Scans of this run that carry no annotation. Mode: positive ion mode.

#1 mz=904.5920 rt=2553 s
887.983 -> I=100
886.698 -> I=97
817.712 -> I=56
298.338 -> I=43
887.323 -> I=43
645.659 -> I=42
298.996 -> I=39
869.591 -> I=38
868.852 -> I=38
644.923 -> I=34
719.730 -> I=34
875.129 -> I=30
385.275 -> I=27
803.722 -> I=23

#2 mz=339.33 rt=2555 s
321.369 -> I=100
303.344 -> I=24
322.325 -> I=15
269.266 -> I=8
227.259 -> I=6
241.192 -> I=6
283.333 -> I=5
123.111 -> I=5
247.252 -> I=5
109.149 -> I=4
135.159 -> I=4

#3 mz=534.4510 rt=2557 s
123.117 -> I=100
109.101 -> I=97
95.085 -> I=74
479.235 -> I=69
99.044 -> I=62
366.275 -> I=61
422.185 -> I=59
457.365 -> I=56
173.954 -> I=49
346.653 -> I=48
122.048 -> I=47
519.117 -> I=45

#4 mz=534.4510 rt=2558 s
516.458 -> I=100
517.482 -> I=33
499.497 -> I=9
479.367 -> I=8
498.674 -> I=7
477.898 -> I=7
447.361 -> I=7
476.521 -> I=7
478.560 -> I=6
434.006 -> I=5

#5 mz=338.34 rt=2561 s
303.340 -> I=100
254.303 -> I=25
111.144 -> I=16
226.245 -> I=11
184.175 -> I=7
110.134 -> I=7
135.178 -> I=7
322.084 -> I=6

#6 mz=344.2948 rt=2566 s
312.287 -> I=100
327.287 -> I=50
289.245 -> I=17
267.211 -> I=10
335.089 -> I=8
218.140 -> I=7
240.168 -> I=6
299.213 -> I=6
309.205 -> I=5
174.102 -> I=5
258.215 -> I=5
244.021 -> I=4
135.046 -> I=4

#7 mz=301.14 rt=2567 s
283.235 -> I=100
284.244 -> I=42
217.217 -> I=39
255.234 -> I=39
240.271 -> I=34
259.241 -> I=32
189.116 -> I=23
227.230 -> I=21
123.137 -> I=19
203.214 -> I=18
273.318 -> I=17
245.120 -> I=17
243.287 -> I=16
265.292 -> I=16

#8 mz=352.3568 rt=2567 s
352.358 -> I=100
335.331 -> I=20
95.085 -> I=13
109.101 -> I=13
97.101 -> I=10
111.117 -> I=8
123.117 -> I=7
135.117 -> I=5
121.101 -> I=4
149.133 -> I=4
111.081 -> I=4
107.085 -> I=3
151.149 -> I=3
137.133 -> I=3

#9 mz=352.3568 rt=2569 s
335.370 -> I=100
285.292 -> I=59
317.349 -> I=39
321.339 -> I=17
297.214 -> I=17
311.123 -> I=17
318.382 -> I=14
97.110 -> I=11
111.148 -> I=8
123.147 -> I=8
283.329 -> I=7
307.380 -> I=6
267.314 -> I=6
83.112 -> I=6

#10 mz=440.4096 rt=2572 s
440.410 -> I=100
340.321 -> I=87
300.290 -> I=21
283.264 -> I=19

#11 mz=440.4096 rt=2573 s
340.367 -> I=100
300.321 -> I=19
283.297 -> I=13
423.433 -> I=12
384.385 -> I=8
422.487 -> I=6

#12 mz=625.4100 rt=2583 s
607.407 -> I=100
533.338 -> I=44
517.341 -> I=35
339.266 -> I=30
515.387 -> I=30
569.352 -> I=27
251.094 -> I=14
411.331 -> I=11
341.161 -> I=10
503.438 -> I=8
608.473 -> I=6
201.146 -> I=5
269.196 -> I=5
568.425 -> I=4

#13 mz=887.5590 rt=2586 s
627.551 -> I=100
255.193 -> I=18
282.980 -> I=15
857.536 -> I=11
227.203 -> I=9
341.312 -> I=8
870.828 -> I=7
702.713 -> I=7
309.323 -> I=6
343.378 -> I=6
605.681 -> I=6
869.482 -> I=5

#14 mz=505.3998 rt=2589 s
487.456 -> I=100
449.377 -> I=16
407.344 -> I=10
293.358 -> I=7
295.358 -> I=5
237.250 -> I=5
123.138 -> I=4

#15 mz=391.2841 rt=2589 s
148.997 -> I=100
279.126 -> I=82
113.099 -> I=24
167.008 -> I=22
373.319 -> I=19
261.186 -> I=11
335.294 -> I=6

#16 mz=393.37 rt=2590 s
375.391 -> I=100
376.296 -> I=23
309.294 -> I=15
281.243 -> I=13
295.294 -> I=13
357.397 -> I=11
267.279 -> I=11
239.217 -> I=9
253.298 -> I=9
249.254 -> I=9
323.311 -> I=9
347.429 -> I=8
337.326 -> I=8
225.194 -> I=8

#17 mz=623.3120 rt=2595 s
511.261 -> I=100
455.199 -> I=60
567.324 -> I=25
322.014 -> I=9
399.136 -> I=8
95.085 -> I=5
227.201 -> I=4
109.101 -> I=4

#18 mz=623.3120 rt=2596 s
567.362 -> I=100
606.390 -> I=22
511.296 -> I=15
267.286 -> I=14
322.012 -> I=9
605.699 -> I=9

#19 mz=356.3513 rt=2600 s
339.370 -> I=100
338.388 -> I=31

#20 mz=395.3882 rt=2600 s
109.101 -> I=100
123.117 -> I=50
149.133 -> I=41
97.101 -> I=34
95.085 -> I=33
111.117 -> I=30
151.148 -> I=29
137.133 -> I=25
121.101 -> I=24
125.096 -> I=23
107.085 -> I=19
135.117 -> I=14
191.180 -> I=10
395.390 -> I=9

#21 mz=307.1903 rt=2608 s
149.021 -> I=100
167.035 -> I=44
85.122 -> I=25
289.241 -> I=25
141.101 -> I=25
99.138 -> I=11
251.080 -> I=9

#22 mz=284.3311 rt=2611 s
267.246 -> I=100
238.208 -> I=27
205.116 -> I=25
206.252 -> I=24
270.782 -> I=15
192.244 -> I=11
228.165 -> I=11
62.049 -> I=10
226.277 -> I=9
240.094 -> I=9
209.261 -> I=9
186.198 -> I=8
200.236 -> I=8
151.189 -> I=7

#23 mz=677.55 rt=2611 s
184.074 -> I=100
185.077 -> I=29
186.078 -> I=13

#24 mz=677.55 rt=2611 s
184.063 -> I=100
185.036 -> I=21
659.618 -> I=13
186.017 -> I=10
621.370 -> I=6
555.443 -> I=4

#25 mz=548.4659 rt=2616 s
530.522 -> I=100
493.308 -> I=70
531.489 -> I=45
513.432 -> I=17
210.180 -> I=8
437.435 -> I=7
211.228 -> I=6
490.485 -> I=5
348.387 -> I=4
488.666 -> I=4

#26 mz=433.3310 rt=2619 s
275.129 -> I=100
289.133 -> I=97
141.125 -> I=75
127.097 -> I=60
149.042 -> I=47
307.233 -> I=27
293.233 -> I=24
415.399 -> I=21
195.171 -> I=10

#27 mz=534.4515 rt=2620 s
516.485 -> I=100
517.495 -> I=29
447.429 -> I=19
499.385 -> I=14
477.815 -> I=11
478.430 -> I=10
488.524 -> I=9
498.506 -> I=9
404.277 -> I=9
479.324 -> I=8
476.483 -> I=7
525.610 -> I=5
458.772 -> I=5
227.246 -> I=5

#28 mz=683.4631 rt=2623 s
665.534 -> I=100
666.406 -> I=62
571.661 -> I=36
627.508 -> I=35
625.661 -> I=23
624.610 -> I=23
648.692 -> I=18
623.702 -> I=17
297.200 -> I=15
342.025 -> I=15
663.852 -> I=14
647.622 -> I=14
641.708 -> I=14
630.762 -> I=13

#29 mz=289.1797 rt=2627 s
271.339 -> I=100
229.076 -> I=52
177.210 -> I=49
261.318 -> I=42
233.256 -> I=32
149.087 -> I=28
169.115 -> I=21
175.059 -> I=15
272.168 -> I=14
163.163 -> I=12
249.198 -> I=12
129.084 -> I=11
254.193 -> I=10
123.117 -> I=10

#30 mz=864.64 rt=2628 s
255.224 -> I=100
227.183 -> I=77
847.650 -> I=20
679.589 -> I=10
846.872 -> I=6

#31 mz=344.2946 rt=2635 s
327.289 -> I=100
297.373 -> I=70
298.315 -> I=67
329.305 -> I=37
283.345 -> I=26
334.747 -> I=25
284.302 -> I=19
163.946 -> I=18
113.127 -> I=18
241.066 -> I=18
126.967 -> I=17
268.309 -> I=16
321.973 -> I=16
243.264 -> I=13

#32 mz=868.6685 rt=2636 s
255.249 -> I=100
227.177 -> I=69
850.751 -> I=12
283.261 -> I=5
851.723 -> I=4

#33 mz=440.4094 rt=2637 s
440.410 -> I=100
340.321 -> I=58
300.290 -> I=14
283.264 -> I=11
384.348 -> I=3

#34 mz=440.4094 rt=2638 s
340.326 -> I=100
300.294 -> I=20
283.243 -> I=14
440.415 -> I=8
384.310 -> I=7
423.335 -> I=6
422.407 -> I=4

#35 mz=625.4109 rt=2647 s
607.520 -> I=100
533.369 -> I=44
517.387 -> I=41
515.390 -> I=34
569.394 -> I=17
339.318 -> I=13
251.073 -> I=11
411.373 -> I=9
341.141 -> I=8
503.417 -> I=8
201.124 -> I=5
568.412 -> I=4

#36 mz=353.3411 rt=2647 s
335.331 -> I=100
111.117 -> I=56
109.101 -> I=55
97.101 -> I=53
123.117 -> I=47
95.085 -> I=39
285.279 -> I=35
297.144 -> I=24
297.164 -> I=24
137.133 -> I=24
149.132 -> I=23
151.149 -> I=22
106.065 -> I=19
125.097 -> I=13

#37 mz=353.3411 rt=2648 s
335.310 -> I=100
285.286 -> I=73
297.220 -> I=18
267.210 -> I=15
123.132 -> I=11
336.362 -> I=10
165.202 -> I=10
111.125 -> I=9
293.279 -> I=9
151.138 -> I=8
321.215 -> I=8
295.357 -> I=7
269.296 -> I=7
251.269 -> I=6

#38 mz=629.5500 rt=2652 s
341.326 -> I=100
342.354 -> I=14
315.383 -> I=12
314.362 -> I=8
343.350 -> I=7
345.261 -> I=6
611.600 -> I=6
271.263 -> I=5

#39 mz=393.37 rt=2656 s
375.418 -> I=100
376.301 -> I=20
309.290 -> I=18
267.264 -> I=14
357.390 -> I=13
281.261 -> I=13
295.292 -> I=12
347.416 -> I=11
323.354 -> I=11
249.266 -> I=10
239.239 -> I=10
253.240 -> I=9
337.354 -> I=9
225.193 -> I=8

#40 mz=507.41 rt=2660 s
489.474 -> I=100
451.409 -> I=8
461.528 -> I=6
490.446 -> I=5

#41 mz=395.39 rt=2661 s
395.388 -> I=100
109.101 -> I=35
149.133 -> I=25
123.117 -> I=21
97.101 -> I=18
111.117 -> I=18
151.148 -> I=17
125.096 -> I=14
191.180 -> I=13
377.378 -> I=13
95.085 -> I=13
137.133 -> I=11
125.133 -> I=9
121.101 -> I=8

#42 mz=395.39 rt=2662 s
377.366 -> I=100
359.442 -> I=49
191.200 -> I=26
149.172 -> I=26
109.117 -> I=16
123.129 -> I=16
167.172 -> I=9
95.088 -> I=8
177.217 -> I=7
137.121 -> I=7
163.159 -> I=6
378.296 -> I=6
339.345 -> I=6
139.159 -> I=5

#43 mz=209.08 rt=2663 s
191.019 -> I=100
149.039 -> I=94
167.050 -> I=50

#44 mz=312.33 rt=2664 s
312.331 -> I=100
294.292 -> I=31
239.258 -> I=8
295.353 -> I=6
254.250 -> I=6
183.044 -> I=4
280.296 -> I=4
181.150 -> I=3
257.278 -> I=3
227.211 -> I=3
253.234 -> I=3
200.247 -> I=3
109.138 -> I=2
252.238 -> I=2

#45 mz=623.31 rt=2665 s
567.318 -> I=100
606.362 -> I=70
267.324 -> I=41
605.701 -> I=33
322.094 -> I=25
511.347 -> I=13
227.164 -> I=9
604.642 -> I=9
228.199 -> I=5
309.252 -> I=5
229.156 -> I=5
588.695 -> I=5
284.333 -> I=4

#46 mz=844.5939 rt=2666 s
227.201 -> I=100
184.074 -> I=88
255.232 -> I=80
171.138 -> I=60
506.236 -> I=43
505.234 -> I=38
256.235 -> I=21
199.169 -> I=21
228.205 -> I=19
309.280 -> I=18
133.086 -> I=15
172.141 -> I=10
339.287 -> I=9
459.252 -> I=9

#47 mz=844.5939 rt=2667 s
659.693 -> I=100
506.352 -> I=25
826.724 -> I=24
505.277 -> I=19
255.319 -> I=15
227.208 -> I=14
256.314 -> I=10
788.621 -> I=9
810.760 -> I=7
699.482 -> I=4
808.852 -> I=4
459.300 -> I=4

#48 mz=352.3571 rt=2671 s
334.328 -> I=100
297.298 -> I=31
125.161 -> I=29
321.392 -> I=26
267.262 -> I=22
198.151 -> I=18
310.387 -> I=18
109.145 -> I=16
294.287 -> I=14
127.954 -> I=13
151.196 -> I=12
270.163 -> I=12
222.182 -> I=11
142.121 -> I=10

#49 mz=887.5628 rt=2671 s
283.019 -> I=100
341.306 -> I=23
605.549 -> I=22
287.239 -> I=13
255.233 -> I=12
627.536 -> I=11
184.073 -> I=10
309.279 -> I=10
284.330 -> I=10
343.265 -> I=8
283.263 -> I=7
269.228 -> I=5
171.138 -> I=5
311.298 -> I=5

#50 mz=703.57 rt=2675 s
184.048 -> I=100
185.035 -> I=27
685.596 -> I=15
186.045 -> I=9

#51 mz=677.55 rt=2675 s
184.074 -> I=100
185.077 -> I=29
186.078 -> I=13

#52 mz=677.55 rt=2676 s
184.049 -> I=100
185.064 -> I=26
659.601 -> I=12
186.037 -> I=10
621.430 -> I=5

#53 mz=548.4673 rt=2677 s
493.355 -> I=100
530.490 -> I=75
531.535 -> I=31
492.599 -> I=8
512.520 -> I=8
437.337 -> I=7
490.444 -> I=6
270.299 -> I=5
513.425 -> I=5
394.399 -> I=5
211.212 -> I=4

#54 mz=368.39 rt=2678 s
368.391 -> I=100
350.344 -> I=14
270.281 -> I=12
312.266 -> I=9
284.316 -> I=8
353.225 -> I=6
340.356 -> I=4
310.352 -> I=4
332.396 -> I=2
300.371 -> I=2
351.336 -> I=2
354.194 -> I=1
322.370 -> I=1
256.218 -> I=1

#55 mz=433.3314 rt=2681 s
149.024 -> I=100
149.060 -> I=11
109.101 -> I=4

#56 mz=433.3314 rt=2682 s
275.058 -> I=100
289.109 -> I=96
141.134 -> I=79
127.083 -> I=67
85.078 -> I=44
149.018 -> I=34
415.402 -> I=27
293.138 -> I=25
307.191 -> I=23
99.088 -> I=18

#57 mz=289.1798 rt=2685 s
106.086 -> I=100
228.202 -> I=86
163.148 -> I=77
107.090 -> I=65
130.154 -> I=65
113.063 -> I=61
165.172 -> I=58
201.009 -> I=57
149.058 -> I=55
95.086 -> I=54
235.061 -> I=53
99.936 -> I=49
112.023 -> I=48
119.984 -> I=48

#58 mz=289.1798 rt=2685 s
271.238 -> I=100
229.193 -> I=53
205.190 -> I=48
233.226 -> I=38
107.138 -> I=36
272.109 -> I=36
261.240 -> I=35
191.117 -> I=33
243.255 -> I=29
106.122 -> I=27
231.048 -> I=21
149.178 -> I=21
111.094 -> I=18
137.145 -> I=18

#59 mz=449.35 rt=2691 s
291.129 -> I=100
141.108 -> I=96
290.131 -> I=89
142.133 -> I=75
431.437 -> I=48
289.187 -> I=46
85.119 -> I=39
309.241 -> I=31
99.096 -> I=29
308.162 -> I=27
86.101 -> I=17
143.139 -> I=16
391.406 -> I=13
307.249 -> I=8

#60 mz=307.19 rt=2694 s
149.024 -> I=100
251.047 -> I=30

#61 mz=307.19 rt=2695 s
149.044 -> I=100
167.049 -> I=30
289.158 -> I=28
141.111 -> I=22
251.112 -> I=13
71.094 -> I=9

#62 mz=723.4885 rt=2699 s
540.476 -> I=100
664.469 -> I=38
184.074 -> I=12
146.982 -> I=12

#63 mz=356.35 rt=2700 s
294.316 -> I=100
338.342 -> I=65
326.342 -> I=14
310.347 -> I=13

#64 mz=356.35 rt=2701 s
338.397 -> I=100
294.360 -> I=42
339.359 -> I=19
326.385 -> I=7

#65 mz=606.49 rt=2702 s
551.416 -> I=100
588.730 -> I=71
265.301 -> I=39
589.579 -> I=27
550.451 -> I=21
266.256 -> I=15
247.297 -> I=12
546.555 -> I=11
532.547 -> I=11
587.785 -> I=9
495.367 -> I=9
561.636 -> I=8
227.233 -> I=8
598.030 -> I=8

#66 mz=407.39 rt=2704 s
389.414 -> I=100
295.186 -> I=25
281.316 -> I=24
267.244 -> I=19
239.191 -> I=18
361.402 -> I=17
253.231 -> I=17
225.189 -> I=15
309.375 -> I=12
351.371 -> I=12
337.399 -> I=12
123.119 -> I=11
151.150 -> I=11
211.179 -> I=10

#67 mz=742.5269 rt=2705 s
734.181 -> I=100
725.499 -> I=93
601.592 -> I=85
283.340 -> I=80
227.190 -> I=76
255.274 -> I=76
311.290 -> I=66
683.498 -> I=63
724.780 -> I=62
184.069 -> I=50
726.110 -> I=34
697.502 -> I=27
707.630 -> I=24
712.674 -> I=17

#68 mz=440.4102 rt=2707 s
440.411 -> I=100
340.321 -> I=58
300.290 -> I=14
283.264 -> I=11
384.348 -> I=3

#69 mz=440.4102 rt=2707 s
340.354 -> I=100
300.322 -> I=19
283.286 -> I=13
384.335 -> I=8

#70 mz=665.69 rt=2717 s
541.478 -> I=100
647.422 -> I=56
591.360 -> I=49
340.357 -> I=40
227.201 -> I=40
535.297 -> I=24
553.302 -> I=22
497.241 -> I=20
184.074 -> I=18
146.981 -> I=13
326.343 -> I=12
149.060 -> I=11
607.384 -> I=10
609.317 -> I=9

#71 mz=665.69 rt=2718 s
647.526 -> I=100
340.422 -> I=98
609.436 -> I=38
326.365 -> I=24
591.438 -> I=13
541.563 -> I=10
553.367 -> I=5

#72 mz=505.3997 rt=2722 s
487.511 -> I=100
449.548 -> I=18
469.569 -> I=17
237.218 -> I=8
471.555 -> I=7
333.345 -> I=6
473.490 -> I=4
478.151 -> I=4

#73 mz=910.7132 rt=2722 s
283.019 -> I=100
284.022 -> I=12
650.521 -> I=12
628.541 -> I=8
283.264 -> I=5
311.297 -> I=5
227.199 -> I=4
255.233 -> I=4

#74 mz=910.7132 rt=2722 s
650.633 -> I=100
651.639 -> I=64
283.044 -> I=35
649.424 -> I=14
629.575 -> I=7
892.823 -> I=6
284.134 -> I=6
628.713 -> I=5
668.682 -> I=5
893.959 -> I=5

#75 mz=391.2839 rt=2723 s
149.018 -> I=100
279.106 -> I=90
113.104 -> I=30
166.998 -> I=23
373.351 -> I=15
71.106 -> I=12
261.060 -> I=12

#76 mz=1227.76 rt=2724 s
1024.993 -> I=100
1006.751 -> I=95
520.721 -> I=86
309.366 -> I=70
1192.013 -> I=64
1065.896 -> I=62
972.055 -> I=58
843.528 -> I=54
282.286 -> I=45
943.305 -> I=42
887.112 -> I=38
741.758 -> I=32
538.771 -> I=32
1210.028 -> I=28

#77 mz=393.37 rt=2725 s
375.363 -> I=100
376.285 -> I=23
309.289 -> I=19
295.273 -> I=14
281.263 -> I=13
357.381 -> I=12
267.234 -> I=11
239.212 -> I=10
323.318 -> I=9
249.248 -> I=9
253.222 -> I=9
347.410 -> I=8
183.160 -> I=8
225.239 -> I=7

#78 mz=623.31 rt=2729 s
606.376 -> I=100
567.343 -> I=80
267.224 -> I=53
605.757 -> I=40
322.001 -> I=31
604.666 -> I=16
511.433 -> I=7
565.661 -> I=6
249.255 -> I=5
588.709 -> I=5
563.611 -> I=4
577.585 -> I=4

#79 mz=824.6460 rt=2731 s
255.232 -> I=100
227.201 -> I=98
184.074 -> I=30
283.263 -> I=5
199.170 -> I=4

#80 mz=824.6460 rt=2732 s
255.202 -> I=100
227.173 -> I=85
639.641 -> I=16
806.628 -> I=16
184.022 -> I=8
283.247 -> I=6
807.697 -> I=4

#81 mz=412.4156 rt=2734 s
394.465 -> I=100
377.413 -> I=57
395.417 -> I=30
123.106 -> I=9
359.395 -> I=8
366.424 -> I=8

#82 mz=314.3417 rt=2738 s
296.343 -> I=100
297.347 -> I=6

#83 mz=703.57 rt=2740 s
184.070 -> I=100
185.076 -> I=28
685.740 -> I=16
186.033 -> I=13

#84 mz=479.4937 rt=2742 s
140.114 -> I=100
461.510 -> I=63
462.427 -> I=49
479.493 -> I=40
433.502 -> I=22
405.456 -> I=18
423.322 -> I=16
434.467 -> I=9

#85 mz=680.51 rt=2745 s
184.074 -> I=100
185.077 -> I=27
186.078 -> I=13

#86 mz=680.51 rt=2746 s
184.036 -> I=100
663.453 -> I=42
185.065 -> I=40
341.379 -> I=23
340.364 -> I=22
186.052 -> I=16
662.581 -> I=8

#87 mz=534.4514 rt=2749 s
516.582 -> I=100
517.422 -> I=39
476.434 -> I=12
478.131 -> I=12
447.447 -> I=11
199.097 -> I=10
479.192 -> I=7
422.404 -> I=5
446.549 -> I=5
490.370 -> I=4
307.312 -> I=4

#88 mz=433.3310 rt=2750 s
275.103 -> I=100
289.145 -> I=87
141.081 -> I=65
127.086 -> I=52
148.973 -> I=43
415.376 -> I=35
85.118 -> I=35
307.152 -> I=21
293.135 -> I=19
99.099 -> I=17
288.280 -> I=5
377.319 -> I=4

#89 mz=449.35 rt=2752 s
291.172 -> I=100
290.176 -> I=97
141.136 -> I=96
142.166 -> I=77
431.472 -> I=63
289.240 -> I=44
309.206 -> I=42
308.212 -> I=35
99.098 -> I=30
391.385 -> I=25
143.126 -> I=18
307.232 -> I=14
100.127 -> I=13
123.104 -> I=12

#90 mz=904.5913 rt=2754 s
887.749 -> I=100
886.724 -> I=77
561.417 -> I=27
565.390 -> I=26
819.579 -> I=24
644.674 -> I=22
828.729 -> I=19
648.401 -> I=19
870.769 -> I=19
287.054 -> I=19
551.340 -> I=18
867.794 -> I=17
599.583 -> I=17
626.580 -> I=17

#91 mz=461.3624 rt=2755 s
307.170 -> I=100
321.216 -> I=87
141.164 -> I=51
443.464 -> I=50
289.105 -> I=40
155.125 -> I=33
191.110 -> I=26
99.086 -> I=26
209.134 -> I=23
303.110 -> I=23
121.006 -> I=18
149.075 -> I=17
167.108 -> I=17
405.380 -> I=16

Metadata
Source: Homo sapiens
MS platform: LTQ Orbitrap Velos
Run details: treatment: mock infection; extract: MPLEx chloroform phase (lipids); time: 36 h; method: lipidomics, positive mode, HSS T3 column, LTQ Orbitrap Velos; material: primary human microvascular endothelial cells
Study: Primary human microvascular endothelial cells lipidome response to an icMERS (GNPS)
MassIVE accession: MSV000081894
